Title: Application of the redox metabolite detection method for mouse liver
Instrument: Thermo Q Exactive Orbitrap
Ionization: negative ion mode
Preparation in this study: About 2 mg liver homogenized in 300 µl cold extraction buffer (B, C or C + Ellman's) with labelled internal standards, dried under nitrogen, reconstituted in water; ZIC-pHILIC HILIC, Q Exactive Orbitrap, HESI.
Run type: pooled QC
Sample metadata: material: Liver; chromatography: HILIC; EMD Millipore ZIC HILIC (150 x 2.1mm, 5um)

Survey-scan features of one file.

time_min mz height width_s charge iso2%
9.49 353.042 2.8e4 15 - -
9.49 383.102 2.6e4 3 - -
9.49 175.050 2.6e4 9 - -
9.51 348.025 9.3e4 17 - -
9.52 686.140 5.0e4 16 1 -
9.52 156.943 4.7e4 26 - -
9.52 397.018 4.0e4 11 - -
9.52 137.024 3.9e4 26 - -
9.52 274.105 3.0e4 12 - -
9.52 729.100 2.8e4 8 - -
9.52 74.994 2.7e4 12 - -
9.52 239.140 2.6e4 6 - -
9.54 237.124 6.8e4 33 - -
9.54 369.029 4.2e4 14 - -
9.54 663.153 1.1e5 21 - -
9.54 356.976 5.8e4 15 - -
9.54 337.078 5.4e4 23 - -
9.54 369.018 4.4e4 14 - -
9.54 309.000 3.1e4 11 - -
9.54 154.087 2.9e4 18 - -
9.54 141.019 2.8e4 15 - -
9.54 166.041 2.6e4 8 - -
9.56 685.137 1.3e5 15 - -
9.57 166.029 1.2e5 17 - -
9.57 229.959 8.6e4 32 - -
9.57 192.043 8.1e4 12 - -
9.57 279.939 3.5e4 23 - -
9.57 140.035 2.6e4 12 - -
9.59 382.101 3.7e4 12 - -
9.59 344.060 3.1e4 13 - -
9.59 277.944 3.4e5 26 - -
9.59 707.119 5.9e4 15 - -
9.59 284.268 5.0e4 24 - -
9.59 664.156 4.1e4 19 - -
9.59 116.960 4.0e4 41 - -
9.59 103.004 3.6e4 14 - -
9.59 150.978 3.0e4 8 - -
9.59 293.042 2.7e4 11 - -
9.59 466.050 2.5e4 8 - -
9.61 487.029 7.4e4 11 - -
9.62 159.066 3.3e4 32 - -
9.62 544.070 2.8e4 12 - -
9.62 179.989 2.8e4 12 - -
9.62 258.985 2.7e4 6 - -
9.62 168.013 2.6e4 8 - -
9.64 364.992 4.7e4 5 - -
9.65 373.083 2.5e5 18 1 -
9.65 280.020 1.5e5 9 - -
9.65 315.081 1.4e5 9 1 -
9.65 465.047 1.3e5 12 - -
9.65 331.089 7.5e4 29 - -
9.65 313.062 6.9e4 34 - -
9.65 506.958 4.6e4 5 - -
9.65 142.999 4.2e4 11 - -
9.65 244.960 3.4e4 9 - -
9.65 394.992 3.3e4 5 - -
9.67 115.076 3.4e5 17 - -
9.67 145.014 2.4e5 33 - -
9.67 174.041 1.9e5 17 - -
9.67 131.035 1.3e5 27 - -
9.67 188.963 1.0e5 12 - -
9.67 152.060 9.5e4 14 - -
9.67 560.082 8.1e4 11 - -
9.67 857.121 7.3e4 12 - -
9.67 208.020 7.3e4 15 - -
9.67 285.002 6.9e4 10 - -
9.67 331.056 6.5e4 27 - -
9.67 116.072 5.5e4 61 - -
9.67 226.534 4.2e4 5 - -
9.67 337.063 4.1e4 9 - -
9.67 485.021 3.1e4 9 - -
9.67 879.103 2.9e4 8 - -
9.70 104.035 2.1e5 18 - -
9.70 331.093 9.0e4 35 - -
9.70 202.003 8.3e4 14 - -
9.70 266.940 4.9e4 10 - -
9.70 546.127 4.7e4 6 - -
9.70 331.046 4.4e4 14 - -
9.70 302.002 4.4e4 9 - -
9.70 254.078 4.3e4 38 - -
9.70 127.076 4.3e4 165 - -
9.70 146.051 4.0e4 11 - -
9.70 184.002 3.6e4 12 - -
9.70 147.043 3.5e4 11 - -
9.70 383.084 3.1e4 8 - -
9.70 279.536 2.9e4 8 - -
9.70 93.018 2.7e4 12 - -
9.70 165.997 2.6e4 12 - -
9.70 125.007 2.5e4 12 - -
9.71 346.072 1.2e5 12 - -
9.71 557.081 3.8e4 20 - -
9.72 74.025 2.2e5 17 - -
9.72 331.051 9.5e4 35 - -
9.72 423.030 8.0e4 13 - -
9.72 146.040 5.6e4 12 - -
9.72 262.093 5.3e4 8 - -
9.72 236.030 5.1e4 10 - -
9.72 523.098 4.0e4 10 - -
9.72 326.043 3.7e4 9 - -
9.72 307.115 3.7e4 6 - -
